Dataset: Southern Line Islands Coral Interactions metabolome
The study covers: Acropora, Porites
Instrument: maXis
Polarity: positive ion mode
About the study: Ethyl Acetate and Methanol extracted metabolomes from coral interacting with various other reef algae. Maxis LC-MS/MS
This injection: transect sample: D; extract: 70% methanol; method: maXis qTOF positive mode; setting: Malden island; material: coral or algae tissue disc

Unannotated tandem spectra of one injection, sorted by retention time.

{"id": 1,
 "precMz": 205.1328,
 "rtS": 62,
 "ms2": [[156.973, 100.0], [108.026, 47.6], [171.954, 47.6], [117.071, 46.7], [113.965, 42.8], [120.952, 42.8], [136.073, 39.0], [129.063, 38.1], [150.091, 38.1], [174.983, 38.1], [166.954, 37.1], [200.991, 37.1], [116.946, 35.2], [104.982, 34.3], [119.085, 33.3], [98.963, 32.4], [117.054, 31.4], [151.031, 30.5]]}

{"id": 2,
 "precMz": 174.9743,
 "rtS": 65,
 "ms2": [[156.957, 100.0], [120.951, 75.5], [116.983, 66.7], [139.955, 52.0], [135.956, 47.1], [157.968, 47.1], [122.950, 45.1], [140.962, 45.1], [154.985, 45.1], [88.984, 42.2], [154.952, 42.2], [138.950, 41.2], [140.942, 41.2], [124.996, 39.2], [128.952, 39.2], [158.979, 38.2], [150.948, 37.3], [174.973, 29.4]]}

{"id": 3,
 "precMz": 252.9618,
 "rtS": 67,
 "ms2": [[234.952, 100.0], [216.939, 88.5], [252.961, 80.4], [198.930, 66.2], [133.915, 37.2], [136.061, 35.8], [166.977, 33.8], [235.938, 32.4], [130.012, 30.4], [155.205, 30.4], [169.985, 29.7], [198.976, 26.3], [179.921, 24.3], [138.964, 22.3], [212.959, 22.3], [236.957, 21.6], [134.942, 20.9], [196.073, 19.6]]}

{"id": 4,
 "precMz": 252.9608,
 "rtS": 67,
 "ms2": [[198.928, 100.0], [216.935, 53.8], [217.919, 33.9], [141.941, 28.5], [217.939, 27.4], [165.871, 26.9], [248.936, 26.9], [181.974, 26.3], [158.926, 24.7], [243.006, 24.7], [140.966, 23.7], [174.977, 23.7], [163.964, 23.1], [118.081, 22.0], [232.966, 22.0], [138.997, 20.4], [150.957, 17.7], [234.902, 17.7]]}

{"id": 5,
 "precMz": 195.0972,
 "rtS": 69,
 "ms2": [[138.954, 100.0], [174.970, 53.6], [122.949, 42.8], [137.070, 40.0], [140.959, 39.3], [169.137, 39.3], [129.070, 38.6], [166.957, 37.1], [158.904, 33.6], [140.003, 30.0], [177.999, 27.9], [188.973, 27.1], [128.021, 24.3], [176.994, 24.3], [136.972, 22.9], [97.944, 22.1], [156.961, 22.1], [134.947, 20.0]]}

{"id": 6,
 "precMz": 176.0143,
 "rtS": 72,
 "ms2": [[138.950, 100.0], [156.962, 92.4], [158.970, 55.4], [148.947, 47.9], [106.961, 46.2], [160.970, 46.2], [106.992, 44.5], [155.957, 42.0], [122.946, 39.5], [96.097, 37.8], [120.920, 35.3], [140.959, 35.3], [108.960, 34.5], [157.959, 27.7], [116.974, 26.1], [154.893, 25.2], [158.147, 21.0], [139.961, 16.8]]}

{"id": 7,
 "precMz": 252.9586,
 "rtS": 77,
 "ms2": [[234.954, 100.0], [198.929, 92.5], [216.944, 58.2], [138.969, 41.1], [200.957, 39.0], [165.904, 38.4], [147.119, 35.6], [218.937, 35.6], [180.985, 34.9], [200.922, 33.6], [150.962, 32.2], [236.954, 31.5], [107.082, 30.8], [216.926, 29.4], [174.961, 28.8], [152.033, 28.1], [170.928, 26.7], [148.966, 26.0]]}

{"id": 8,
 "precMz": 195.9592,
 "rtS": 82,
 "ms2": [[138.957, 100.0], [156.962, 58.2], [136.942, 48.1], [174.976, 41.9], [192.983, 40.3], [142.048, 35.7], [100.951, 34.9], [120.951, 31.8], [134.945, 31.8], [113.940, 31.0], [136.919, 31.0], [116.936, 27.9], [139.958, 27.9], [176.982, 27.1], [146.976, 19.4], [188.924, 12.4], [135.078, 3.9]]}

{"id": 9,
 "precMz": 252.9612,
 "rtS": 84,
 "ms2": [[234.952, 100.0], [216.941, 52.1], [236.945, 37.6], [97.991, 33.3], [180.921, 33.3], [121.006, 29.1], [140.072, 28.5], [252.958, 28.5], [199.150, 27.9], [118.963, 25.5], [120.955, 25.5], [230.933, 25.5], [122.945, 24.9], [199.926, 24.9], [148.908, 24.2], [184.967, 22.4], [198.923, 21.8], [209.122, 21.2]]}

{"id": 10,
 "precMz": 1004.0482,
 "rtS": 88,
 "ms2": [[944.003, 100.0], [779.607, 61.5], [115.039, 37.5], [845.634, 35.4], [251.121, 32.3], [945.012, 32.3], [799.674, 27.1], [413.261, 24.0], [413.289, 14.6], [250.128, 5.2]]}

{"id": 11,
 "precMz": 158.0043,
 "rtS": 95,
 "ms2": [[134.940, 100.0], [133.980, 62.0], [138.948, 51.1], [88.950, 48.9], [115.963, 44.6], [120.925, 40.2], [129.066, 40.2], [152.950, 38.0], [121.940, 37.0], [120.962, 31.5], [127.953, 26.1]]}

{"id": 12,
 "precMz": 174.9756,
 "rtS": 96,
 "ms2": [[138.950, 100.0], [90.904, 67.4], [133.977, 62.8], [151.075, 62.8], [109.098, 58.1], [156.962, 58.1], [140.948, 55.8], [115.969, 51.2], [116.976, 51.2], [133.927, 47.7], [151.041, 46.5], [106.994, 45.4], [113.946, 45.4], [123.117, 45.4], [134.942, 44.2], [152.950, 43.0], [125.001, 36.0], [153.021, 36.0]]}

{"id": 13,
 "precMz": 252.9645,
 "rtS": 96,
 "ms2": [[200.927, 100.0], [216.940, 75.2], [198.930, 53.3], [217.975, 52.4], [134.074, 51.4], [108.125, 45.7], [191.102, 42.8], [234.951, 42.8], [224.180, 41.9], [236.945, 35.2], [165.973, 34.3], [146.971, 33.3], [152.950, 33.3], [218.943, 32.4], [235.932, 29.5], [147.873, 4.8]]}

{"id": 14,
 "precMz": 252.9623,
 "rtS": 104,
 "ms2": [[198.931, 100.0], [234.950, 74.5], [216.936, 62.5], [198.898, 29.9], [174.987, 26.1], [121.037, 23.9], [175.032, 21.7], [183.913, 21.7], [217.934, 21.2], [235.965, 19.6], [217.910, 19.0], [150.963, 18.5], [138.962, 17.9], [137.091, 16.3], [108.081, 13.6], [241.921, 13.6], [199.929, 11.4], [235.037, 9.2]]}

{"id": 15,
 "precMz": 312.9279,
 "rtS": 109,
 "ms2": [[276.914, 100.0], [294.920, 58.2], [178.089, 49.1], [255.874, 47.3], [193.972, 45.5], [136.117, 44.6], [219.040, 44.6], [224.897, 44.6], [278.903, 42.7], [92.027, 40.9], [230.912, 40.9], [152.947, 40.0], [246.884, 40.0], [233.006, 38.2], [208.887, 37.3], [254.920, 35.4], [260.933, 34.5], [286.908, 32.7]]}

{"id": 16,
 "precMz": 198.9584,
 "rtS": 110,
 "ms2": [[156.961, 100.0], [138.957, 70.6], [174.971, 64.4], [157.962, 57.4], [158.968, 43.4], [116.970, 41.1], [152.955, 38.8], [184.992, 34.9], [176.973, 33.3], [112.011, 32.6], [122.949, 29.5], [170.964, 28.7], [174.990, 27.9], [162.939, 26.4], [122.952, 19.4], [192.986, 16.3], [139.025, 13.2]]}

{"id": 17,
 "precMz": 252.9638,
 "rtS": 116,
 "ms2": [[234.953, 100.0], [216.938, 78.2], [180.918, 58.6], [213.258, 39.1], [218.922, 38.4], [165.922, 36.1], [134.981, 34.6], [176.928, 30.1], [208.932, 30.1], [198.927, 29.3], [194.951, 27.1], [236.948, 26.3], [200.927, 24.8], [235.941, 23.3], [195.827, 22.6], [197.223, 20.3], [185.880, 18.0], [185.926, 18.0]]}

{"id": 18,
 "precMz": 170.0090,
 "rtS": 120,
 "ms2": [[134.940, 100.0], [116.935, 36.9], [107.966, 33.6], [88.950, 30.3], [152.955, 27.1]]}

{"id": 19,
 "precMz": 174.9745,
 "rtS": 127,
 "ms2": [[138.952, 100.0], [174.971, 63.7], [156.962, 56.0], [106.990, 50.6], [140.956, 48.2], [158.968, 43.5], [115.094, 36.3], [122.947, 34.5], [120.959, 33.3], [168.972, 31.5], [123.951, 30.3], [99.028, 28.6], [133.980, 28.0], [124.994, 27.4], [128.964, 26.2], [116.977, 25.6], [122.998, 22.6], [130.965, 21.4]]}

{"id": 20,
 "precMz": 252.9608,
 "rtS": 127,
 "ms2": [[234.948, 100.0], [216.937, 65.6], [168.979, 48.0], [218.939, 42.4], [114.063, 40.8], [198.934, 36.0], [180.925, 32.0], [181.926, 31.2], [185.924, 29.6], [200.932, 29.6], [235.948, 27.2], [134.940, 26.4], [144.071, 26.4], [131.974, 25.6], [167.917, 25.6], [199.912, 24.0], [236.946, 24.0], [217.928, 16.8]]}

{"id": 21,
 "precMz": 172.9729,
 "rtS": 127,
 "ms2": [[138.950, 100.0], [134.947, 27.1], [160.983, 26.5], [128.966, 25.5], [136.949, 23.0], [116.935, 21.9], [117.934, 20.9], [130.961, 20.9], [156.969, 20.4], [152.956, 15.3]]}

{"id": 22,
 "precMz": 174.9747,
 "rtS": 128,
 "ms2": [[138.956, 100.0], [116.978, 68.2], [174.973, 67.4], [140.960, 62.0], [156.962, 58.9], [142.984, 48.8], [97.956, 43.4], [106.994, 39.5], [125.989, 39.5], [134.954, 39.5], [127.086, 37.2], [117.986, 36.4], [116.008, 35.7], [133.973, 35.7], [143.005, 34.9], [114.970, 32.6], [157.970, 32.6], [159.080, 31.8]]}

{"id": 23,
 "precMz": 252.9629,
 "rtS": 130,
 "ms2": [[234.952, 100.0], [216.940, 63.0], [198.926, 50.0], [200.920, 35.7], [164.908, 33.8], [138.962, 31.2], [120.951, 29.2], [214.921, 28.6], [250.849, 28.6], [184.940, 27.9], [208.929, 27.9], [221.951, 27.9], [236.957, 27.9], [250.928, 26.6], [212.959, 26.0], [217.940, 26.0], [133.913, 25.3], [149.903, 25.3]]}

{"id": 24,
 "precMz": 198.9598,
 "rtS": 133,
 "ms2": [[174.972, 100.0], [192.983, 70.5], [138.951, 63.1], [156.965, 56.5], [162.972, 50.0], [123.942, 47.5], [136.994, 45.9], [115.000, 40.2], [152.950, 40.2], [175.975, 40.2], [49.065, 39.4], [158.969, 39.4], [114.953, 38.5], [134.949, 38.5], [148.959, 38.5], [128.016, 36.9], [183.878, 36.9], [115.969, 35.3]]}

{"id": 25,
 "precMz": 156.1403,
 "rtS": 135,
 "ms2": [[124.972, 100.0], [133.980, 60.0], [115.965, 55.6], [91.061, 53.3], [153.951, 44.4], [106.967, 43.3], [117.964, 42.2], [138.953, 42.2], [121.936, 37.8], [116.931, 36.7], [134.940, 35.5], [129.063, 16.7], [97.958, 12.2]]}

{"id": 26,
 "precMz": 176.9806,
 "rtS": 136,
 "ms2": [[138.953, 100.0], [122.953, 90.1], [156.973, 52.7], [175.053, 48.3], [150.923, 47.2], [120.951, 46.1], [139.951, 40.6], [140.956, 39.6], [92.907, 34.1], [116.974, 34.1], [132.061, 34.1], [106.992, 30.8], [94.895, 16.5]]}

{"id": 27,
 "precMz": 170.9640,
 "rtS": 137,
 "ms2": [[116.932, 100.0], [141.969, 40.4], [134.942, 39.5], [152.952, 35.8], [170.965, 35.8], [151.041, 32.1], [52.074, 29.3], [132.961, 28.4], [88.115, 4.6]]}

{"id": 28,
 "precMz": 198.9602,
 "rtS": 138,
 "ms2": [[156.963, 100.0], [138.954, 50.3], [148.993, 37.4], [134.942, 31.0], [140.959, 29.2], [136.903, 26.9], [116.979, 25.7], [176.960, 25.7], [122.950, 25.1], [175.000, 25.1], [176.979, 25.1], [171.034, 24.6], [70.928, 23.4], [120.956, 23.4], [154.992, 23.4], [175.968, 23.4], [140.914, 20.5], [174.971, 19.3]]}

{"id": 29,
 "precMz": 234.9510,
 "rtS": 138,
 "ms2": [[198.930, 100.0], [169.948, 38.7], [140.940, 37.3], [204.953, 36.6], [234.949, 36.6], [151.932, 35.2], [150.091, 33.1], [216.933, 33.1], [122.971, 31.7], [152.952, 31.0], [116.936, 30.3], [232.976, 30.3], [176.039, 29.6], [92.090, 28.9], [152.055, 28.9], [136.926, 28.2], [144.901, 27.5], [168.987, 26.0]]}

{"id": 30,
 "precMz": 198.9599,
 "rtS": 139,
 "ms2": [[138.952, 100.0], [122.948, 46.9], [116.934, 30.7], [158.999, 30.7], [130.958, 25.7], [142.076, 25.1], [140.961, 24.6], [156.970, 22.9], [166.962, 22.9], [174.969, 22.9], [192.991, 22.9], [128.043, 22.4], [140.949, 22.4], [157.962, 20.1], [96.934, 19.6], [106.985, 19.6], [168.964, 19.6], [176.981, 18.4]]}

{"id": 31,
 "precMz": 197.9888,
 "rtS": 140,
 "ms2": [[174.974, 100.0], [106.989, 87.6], [141.981, 61.9], [96.936, 51.6], [137.962, 50.5], [192.980, 50.5], [196.014, 50.5], [116.973, 49.5], [134.937, 48.5], [120.949, 45.4], [140.960, 45.4], [175.968, 44.3], [128.953, 42.3], [158.976, 42.3], [176.978, 42.3], [113.942, 41.2], [134.988, 41.2], [138.969, 41.2]]}

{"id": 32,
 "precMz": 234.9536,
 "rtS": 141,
 "ms2": [[136.924, 100.0], [115.965, 77.2], [234.953, 76.1], [167.917, 58.7], [105.854, 57.6], [174.057, 56.5], [156.973, 53.3], [145.036, 51.1], [192.947, 50.0], [132.945, 47.8], [164.960, 47.8], [122.969, 46.7], [182.996, 46.7], [183.951, 45.7], [198.925, 45.7], [208.947, 45.7], [132.904, 44.6], [170.964, 44.6]]}

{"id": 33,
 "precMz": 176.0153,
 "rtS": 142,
 "ms2": [[156.963, 100.0], [122.949, 96.7], [138.951, 84.4], [142.996, 81.1], [133.976, 67.8], [143.983, 67.8], [133.931, 53.3], [140.961, 52.2], [120.923, 45.6], [106.997, 44.5], [120.944, 40.0], [141.955, 38.9], [171.939, 38.9], [154.993, 35.6], [158.963, 34.5], [116.929, 26.7]]}

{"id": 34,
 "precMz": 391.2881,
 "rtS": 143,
 "ms2": [[149.020, 100.0], [261.145, 60.4], [389.247, 55.2], [120.095, 53.1], [242.895, 52.1], [150.029, 47.9], [289.920, 41.7], [256.891, 40.6], [351.019, 39.6], [250.888, 38.5], [258.901, 38.5], [329.873, 36.5], [338.873, 34.4], [316.856, 33.3], [325.172, 32.3], [336.871, 32.3], [268.878, 28.1], [389.279, 27.1]]}

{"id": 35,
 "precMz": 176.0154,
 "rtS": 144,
 "ms2": [[156.963, 100.0], [120.952, 95.8], [139.955, 84.0], [140.960, 81.9], [134.991, 60.6], [106.996, 59.6], [156.986, 55.3], [158.970, 55.3], [122.951, 52.1], [128.052, 46.8], [142.984, 46.8], [166.952, 45.8], [116.936, 44.7], [138.957, 44.7], [136.925, 40.4], [150.953, 40.4], [168.969, 40.4], [92.897, 38.3]]}

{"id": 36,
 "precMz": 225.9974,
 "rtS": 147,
 "ms2": [[156.977, 100.0], [138.963, 52.4], [100.929, 40.3], [125.935, 40.3], [161.904, 39.5], [160.907, 37.9], [120.980, 37.1], [120.956, 36.3], [166.954, 36.3], [128.989, 34.7], [152.952, 33.9], [167.959, 33.9], [183.953, 33.9], [149.966, 32.3], [114.953, 31.4], [117.052, 30.6], [168.935, 30.6], [164.913, 29.8]]}

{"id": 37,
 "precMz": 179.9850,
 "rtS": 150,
 "ms2": [[140.954, 100.0], [152.952, 82.3], [101.951, 79.1], [170.959, 75.8], [158.967, 74.2], [107.072, 70.9]]}

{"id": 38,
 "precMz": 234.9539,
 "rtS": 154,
 "ms2": [[198.933, 100.0], [186.951, 41.2], [132.956, 33.8], [170.930, 33.1], [199.926, 33.1], [133.986, 32.3], [217.937, 32.3], [149.008, 30.9], [158.994, 30.2], [213.948, 30.2], [234.950, 27.9], [218.928, 27.2], [154.935, 26.5], [170.948, 26.5], [185.959, 26.5], [150.962, 25.0], [157.970, 22.8], [136.921, 22.1]]}

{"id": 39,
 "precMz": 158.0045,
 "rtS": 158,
 "ms2": [[133.980, 100.0], [115.968, 66.7], [106.963, 39.4], [134.945, 37.1], [117.967, 36.4], [143.980, 36.4], [111.950, 31.8], [124.981, 30.3], [142.989, 29.5], [116.934, 20.5], [138.946, 10.6]]}

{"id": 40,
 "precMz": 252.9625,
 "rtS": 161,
 "ms2": [[234.947, 100.0], [198.925, 59.1], [115.969, 46.5], [216.936, 43.7], [230.920, 38.0], [154.970, 35.2], [179.044, 35.2], [195.126, 31.7], [96.993, 31.0], [236.941, 31.0], [102.090, 30.3], [157.997, 30.3], [200.926, 29.6], [205.917, 28.9], [218.937, 28.9], [175.931, 28.2], [149.131, 27.5], [113.060, 26.0]]}

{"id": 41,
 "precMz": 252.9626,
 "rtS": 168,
 "ms2": [[234.944, 100.0], [236.952, 84.1], [198.928, 61.1], [216.940, 52.4], [183.845, 50.8], [155.903, 46.8], [180.916, 41.3], [164.926, 35.7], [174.987, 35.7], [200.930, 35.7], [200.005, 34.9], [125.070, 34.1], [146.967, 34.1], [156.973, 34.1], [218.931, 31.7], [204.121, 28.6], [181.918, 27.8], [166.965, 26.2]]}

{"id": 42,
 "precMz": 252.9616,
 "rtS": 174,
 "ms2": [[216.940, 100.0], [234.949, 92.2], [198.931, 62.5], [199.924, 53.1], [180.924, 27.9], [171.970, 26.2], [175.093, 26.2], [203.934, 26.2], [69.921, 25.7], [97.066, 24.6], [184.970, 24.0], [201.927, 23.5], [102.971, 22.4], [165.902, 22.4], [217.937, 22.4], [192.078, 21.8], [219.023, 21.8], [238.919, 20.7]]}

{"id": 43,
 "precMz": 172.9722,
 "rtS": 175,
 "ms2": [[156.962, 100.0], [138.952, 37.2], [116.929, 33.0], [124.977, 32.1], [130.067, 26.0], [148.954, 23.7], [105.018, 20.9], [135.940, 20.9], [166.959, 20.5], [131.928, 20.0], [157.967, 19.1], [134.949, 18.6], [120.973, 18.1], [120.938, 17.2], [159.020, 16.3], [92.909, 15.8], [131.958, 13.0], [165.958, 2.3]]}

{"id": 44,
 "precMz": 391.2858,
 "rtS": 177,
 "ms2": [[149.020, 100.0], [298.863, 55.3], [353.368, 46.3], [247.034, 42.3], [351.112, 39.8], [213.055, 38.2], [186.929, 37.4], [270.853, 37.4], [259.908, 35.8], [252.875, 35.0], [209.076, 33.3], [292.910, 30.1], [345.855, 30.1], [197.939, 29.3], [309.156, 28.5], [316.903, 27.6], [210.850, 26.8], [302.875, 26.8]]}

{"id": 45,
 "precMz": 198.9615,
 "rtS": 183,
 "ms2": [[138.952, 100.0], [156.963, 54.6], [174.973, 41.9], [120.956, 36.1], [159.037, 29.3], [139.951, 25.9], [141.974, 23.9], [140.960, 21.5], [148.033, 21.5], [152.952, 18.5], [106.990, 17.1], [125.132, 15.6], [176.968, 15.1], [158.972, 14.6], [176.977, 14.6], [116.972, 12.7], [142.934, 11.2], [134.940, 8.3]]}

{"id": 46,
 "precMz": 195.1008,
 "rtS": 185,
 "ms2": [[174.972, 100.0], [116.935, 74.8], [138.956, 48.4], [156.967, 44.2], [135.933, 41.1], [128.984, 38.9], [104.906, 34.7], [111.058, 30.5], [159.065, 29.5], [142.910, 28.4], [134.947, 24.2]]}

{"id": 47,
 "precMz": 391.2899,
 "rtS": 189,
 "ms2": [[149.022, 100.0], [182.915, 52.7], [213.127, 38.4], [179.036, 33.0], [315.854, 28.6], [332.898, 27.7], [389.251, 25.9], [305.050, 22.3], [338.891, 22.3], [287.134, 19.6]]}

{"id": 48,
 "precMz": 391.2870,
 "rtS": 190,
 "ms2": [[149.023, 100.0], [272.835, 43.0], [231.932, 41.2], [280.166, 41.2], [359.252, 36.8], [382.095, 34.2], [322.840, 32.4], [333.236, 31.6], [338.177, 29.8], [230.915, 29.0], [281.834, 28.1], [227.063, 26.3], [389.192, 23.7], [343.077, 18.4], [218.072, 5.3], [193.142, 4.4]]}

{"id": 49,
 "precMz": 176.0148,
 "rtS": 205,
 "ms2": [[156.960, 100.0], [138.960, 81.6], [138.945, 69.3], [166.960, 36.0], [158.954, 33.3], [116.931, 31.6], [120.953, 30.7], [75.067, 29.0], [139.945, 29.0]]}

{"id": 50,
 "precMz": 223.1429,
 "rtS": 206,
 "ms2": [[156.975, 100.0], [138.963, 82.9], [104.958, 29.1], [107.084, 28.5], [135.947, 27.2], [98.975, 26.0], [128.991, 26.0], [116.929, 25.3], [153.906, 24.7], [145.014, 24.0], [141.939, 23.4], [121.161, 22.8], [184.962, 22.8], [126.971, 22.2], [98.959, 20.9], [134.944, 20.9], [116.972, 18.4], [188.979, 18.4]]}

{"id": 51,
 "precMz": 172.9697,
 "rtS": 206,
 "ms2": [[134.941, 100.0], [154.935, 98.3], [120.953, 86.2], [106.992, 82.8], [113.965, 81.1], [138.952, 77.6], [130.009, 75.9], [137.986, 75.9], [128.962, 72.4], [102.094, 70.7], [116.981, 68.9], [157.960, 67.2], [156.960, 65.5], [125.987, 62.1], [119.872, 56.9], [150.008, 56.9], [156.824, 44.8], [146.988, 41.4]]}

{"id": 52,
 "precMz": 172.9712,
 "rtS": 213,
 "ms2": [[138.950, 100.0], [156.963, 88.2], [93.066, 61.2], [88.988, 55.3], [61.995, 43.5], [138.978, 42.4], [124.930, 35.3], [116.936, 32.9], [140.036, 32.9], [152.947, 31.8], [93.875, 30.6]]}

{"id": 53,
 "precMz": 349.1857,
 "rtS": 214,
 "ms2": [[349.183, 100.0], [308.914, 17.0], [207.884, 16.1], [213.933, 14.1], [246.894, 12.9], [247.091, 10.9], [203.065, 10.6], [134.944, 10.3], [262.078, 9.7], [144.992, 9.1], [297.890, 9.1], [317.154, 9.1], [212.846, 8.5], [280.919, 7.6], [164.921, 7.3], [286.150, 7.0], [346.718, 5.3], [276.910, 5.0]]}

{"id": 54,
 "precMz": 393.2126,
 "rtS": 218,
 "ms2": [[393.209, 100.0], [149.024, 20.5], [137.152, 9.3], [325.240, 9.3], [109.895, 9.1], [185.019, 8.8], [213.101, 8.6], [309.856, 8.6], [232.885, 7.9], [357.865, 7.9], [204.933, 7.7], [378.915, 7.7], [205.126, 7.3], [222.049, 7.3], [228.123, 7.0], [324.907, 7.0], [361.152, 7.0], [377.889, 7.0]]}

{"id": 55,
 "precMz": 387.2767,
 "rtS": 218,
 "ms2": [[205.131, 100.0], [173.970, 44.4], [263.870, 41.0], [297.901, 41.0], [119.057, 39.6], [149.026, 38.2], [289.832, 32.6], [138.030, 31.9], [262.939, 30.6], [307.252, 29.2], [145.064, 27.8], [348.919, 27.8], [178.117, 26.4], [206.137, 26.4], [370.367, 25.0], [179.129, 24.3], [188.030, 22.9], [192.989, 22.9]]}

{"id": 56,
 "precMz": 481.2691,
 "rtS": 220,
 "ms2": [[376.999, 100.0], [400.849, 89.5], [420.849, 86.0], [258.104, 78.9], [337.047, 78.9], [404.916, 78.9], [460.993, 77.2], [148.062, 73.7], [134.944, 71.9], [374.442, 71.9], [323.931, 68.4], [348.139, 68.4], [363.113, 68.4], [323.240, 64.9], [390.104, 63.2], [342.878, 57.9], [249.119, 56.1], [312.936, 56.1]]}

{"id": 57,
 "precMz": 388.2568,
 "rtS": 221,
 "ms2": [[205.133, 100.0], [329.851, 37.0], [191.983, 34.3], [314.879, 33.6], [320.915, 33.6], [328.882, 33.6], [148.954, 32.2], [340.373, 32.2], [274.989, 31.5], [130.049, 30.8], [178.124, 30.1], [340.894, 29.4], [179.121, 28.1], [206.134, 28.1], [220.025, 28.1], [361.269, 28.1], [317.147, 27.4], [354.353, 27.4]]}

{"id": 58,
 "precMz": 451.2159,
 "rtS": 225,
 "ms2": [[451.217, 100.0], [263.059, 30.0], [130.063, 28.3], [341.244, 26.2], [388.357, 25.7], [135.111, 23.5], [333.036, 23.0], [378.842, 23.0], [435.208, 23.0], [206.120, 22.5], [376.378, 22.5], [449.233, 22.5], [347.875, 21.9], [377.185, 21.9], [257.926, 21.4], [282.854, 21.4], [155.034, 20.8], [398.832, 20.3]]}

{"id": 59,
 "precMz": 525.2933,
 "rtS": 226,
 "ms2": [[525.288, 100.0], [333.025, 42.4], [416.452, 40.4], [390.808, 37.1], [467.004, 32.4], [523.229, 32.4], [490.131, 29.8], [404.352, 29.2], [502.216, 29.2], [415.470, 28.5], [307.102, 27.8], [508.184, 27.8], [209.059, 26.5], [414.274, 26.5], [491.802, 26.5], [239.239, 25.2], [456.475, 25.2], [270.749, 23.8]]}

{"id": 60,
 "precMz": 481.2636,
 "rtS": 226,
 "ms2": [[481.264, 100.0], [372.842, 8.0], [324.143, 7.7], [281.119, 7.3], [393.220, 7.3], [334.888, 7.0], [233.164, 6.8], [313.856, 6.7], [420.813, 6.6], [233.073, 6.4], [394.191, 6.4], [331.197, 6.0], [413.274, 6.0], [419.850, 6.0], [479.277, 6.0], [164.066, 5.7], [292.961, 5.4], [297.142, 5.4]]}

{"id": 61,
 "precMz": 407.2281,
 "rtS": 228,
 "ms2": [[407.226, 100.0], [405.168, 17.6], [172.992, 14.6], [298.729, 12.4], [337.135, 12.4], [331.212, 12.2], [243.929, 11.2], [258.047, 10.9], [240.963, 10.7], [278.127, 10.7], [285.336, 10.4], [353.896, 10.4], [359.826, 10.4], [333.094, 9.9], [285.854, 9.2], [305.165, 9.2], [276.905, 8.9], [277.905, 8.9]]}

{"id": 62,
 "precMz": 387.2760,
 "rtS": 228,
 "ms2": [[205.131, 100.0], [331.244, 28.7], [178.118, 21.1], [133.097, 20.6], [135.106, 18.8], [304.141, 18.8], [271.086, 17.9], [121.100, 17.0], [176.103, 17.0], [187.093, 17.0], [205.857, 17.0], [206.128, 16.6], [223.151, 15.7], [355.853, 15.7], [177.156, 15.2], [345.208, 15.2], [261.129, 14.8], [282.881, 14.4]]}

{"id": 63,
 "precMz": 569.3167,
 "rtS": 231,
 "ms2": [[569.315, 100.0], [402.361, 19.5], [415.846, 19.5], [471.807, 19.5], [211.159, 19.1], [380.055, 17.6], [532.741, 17.6], [567.314, 17.6], [383.110, 16.4], [519.738, 16.0], [308.079, 15.3], [500.050, 15.3], [519.820, 15.3], [380.847, 13.7], [395.152, 13.7], [467.253, 13.7], [349.094, 13.4], [485.361, 13.4]]}

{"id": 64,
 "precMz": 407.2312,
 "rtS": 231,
 "ms2": [[407.228, 100.0], [271.915, 55.8], [221.039, 50.0], [271.955, 42.6], [312.172, 40.2], [337.924, 38.5], [201.082, 36.1], [341.365, 36.1], [164.924, 34.4], [180.892, 34.4], [260.110, 34.4], [296.148, 34.4], [401.100, 34.4], [165.128, 33.6], [243.065, 33.6], [364.879, 33.6], [147.068, 32.8], [299.142, 32.8]]}

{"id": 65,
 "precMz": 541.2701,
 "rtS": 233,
 "ms2": [[541.266, 100.0], [539.270, 76.6], [451.494, 44.4], [395.473, 43.2], [359.422, 37.6], [345.885, 34.0], [368.974, 34.0], [453.503, 31.5], [361.436, 29.6], [450.853, 28.4], [335.868, 27.1], [434.859, 27.1], [406.335, 24.7], [463.193, 24.7], [539.229, 22.8], [500.745, 22.2], [531.777, 22.2], [342.948, 21.6]]}

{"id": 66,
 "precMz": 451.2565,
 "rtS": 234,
 "ms2": [[451.251, 100.0], [370.405, 53.3], [266.170, 51.4], [398.856, 51.4], [115.961, 49.5], [412.291, 44.8], [330.405, 43.9], [287.098, 43.0], [205.127, 42.1], [327.920, 42.1], [138.908, 41.1], [280.126, 40.2], [384.854, 39.3], [276.110, 35.5], [332.016, 35.5], [365.876, 35.5], [397.863, 35.5], [271.191, 33.6]]}

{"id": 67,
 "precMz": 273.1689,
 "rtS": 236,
 "ms2": [[234.945, 100.0], [185.124, 88.7], [273.165, 88.7], [198.935, 80.7], [137.129, 79.1], [205.121, 77.4], [118.004, 74.2], [216.945, 74.2], [177.021, 72.6], [178.898, 72.6], [184.105, 72.6], [207.050, 70.9], [145.019, 69.3], [198.124, 67.7], [208.932, 62.9], [226.904, 62.9], [257.169, 61.3], [172.111, 59.7]]}

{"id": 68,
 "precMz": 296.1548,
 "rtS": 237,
 "ms2": [[294.140, 100.0], [215.891, 91.8], [234.915, 91.8], [203.917, 85.3], [130.083, 80.3], [156.142, 77.1], [163.023, 75.4], [252.924, 75.4], [129.106, 73.8], [131.109, 70.5], [251.124, 70.5], [183.137, 68.8], [258.908, 68.8], [200.915, 65.6], [211.136, 63.9], [250.919, 63.9], [185.113, 62.3], [216.916, 62.3]]}

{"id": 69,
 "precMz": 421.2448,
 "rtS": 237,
 "ms2": [[421.244, 100.0], [268.931, 32.0], [365.853, 31.5], [309.905, 27.5], [317.076, 26.4], [349.853, 24.7], [188.091, 24.2], [167.119, 22.5], [342.867, 22.5], [362.890, 22.5], [191.119, 20.8], [405.037, 20.8], [243.112, 20.2], [388.827, 19.1], [116.969, 18.5], [223.059, 18.5], [321.026, 18.5], [162.053, 18.0]]}

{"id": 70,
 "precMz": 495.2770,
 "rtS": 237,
 "ms2": [[495.278, 100.0], [329.898, 56.7], [122.028, 45.8], [388.439, 44.2], [493.233, 43.3], [386.414, 41.7], [489.699, 40.8], [434.349, 40.0], [296.878, 39.2], [215.058, 38.3], [393.220, 37.5], [203.071, 36.7], [229.098, 36.7], [172.974, 35.0], [387.075, 34.2], [483.237, 34.2], [72.934, 33.3], [426.836, 33.3]]}

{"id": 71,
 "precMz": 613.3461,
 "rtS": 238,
 "ms2": [[613.343, 100.0], [611.295, 25.0], [164.076, 22.5], [291.185, 20.8], [386.038, 20.4], [238.080, 20.0], [466.909, 18.3], [516.875, 17.5], [610.586, 17.5], [472.188, 17.1], [495.020, 16.7], [574.115, 16.7], [592.070, 15.8], [398.840, 15.0], [366.893, 14.6], [572.781, 14.6], [371.943, 14.2], [278.124, 13.7]]}

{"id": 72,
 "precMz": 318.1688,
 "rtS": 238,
 "ms2": [[205.133, 100.0], [215.903, 31.7], [219.084, 29.9], [277.139, 28.1], [161.140, 27.0], [224.148, 26.3], [178.118, 24.5], [121.100, 24.0], [149.059, 24.0], [218.902, 23.4], [184.078, 22.8], [99.985, 22.2], [253.064, 22.2], [266.001, 22.2], [233.158, 21.6], [269.920, 21.0], [296.919, 21.0], [211.122, 20.4]]}

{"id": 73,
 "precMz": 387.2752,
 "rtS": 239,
 "ms2": [[205.131, 100.0], [206.133, 23.4], [178.119, 16.6], [268.934, 11.4], [269.836, 11.0], [327.891, 10.8], [149.047, 10.6], [178.156, 10.6], [120.881, 10.4], [258.850, 10.4], [207.101, 10.0], [159.095, 9.8], [286.932, 9.8], [164.128, 9.5], [209.111, 9.3], [223.132, 9.3], [312.915, 9.3], [251.983, 8.7]]}

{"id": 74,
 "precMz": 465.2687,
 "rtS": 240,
 "ms2": [[465.267, 100.0], [397.109, 11.5], [93.070, 10.8], [233.058, 10.8], [101.067, 10.4], [183.145, 10.2], [201.161, 10.2], [369.135, 10.2], [264.164, 10.0], [129.104, 9.7], [319.231, 9.7], [428.850, 9.7], [140.143, 9.3], [305.100, 9.3], [463.245, 9.3], [185.116, 8.9], [332.209, 8.9], [354.189, 8.9]]}
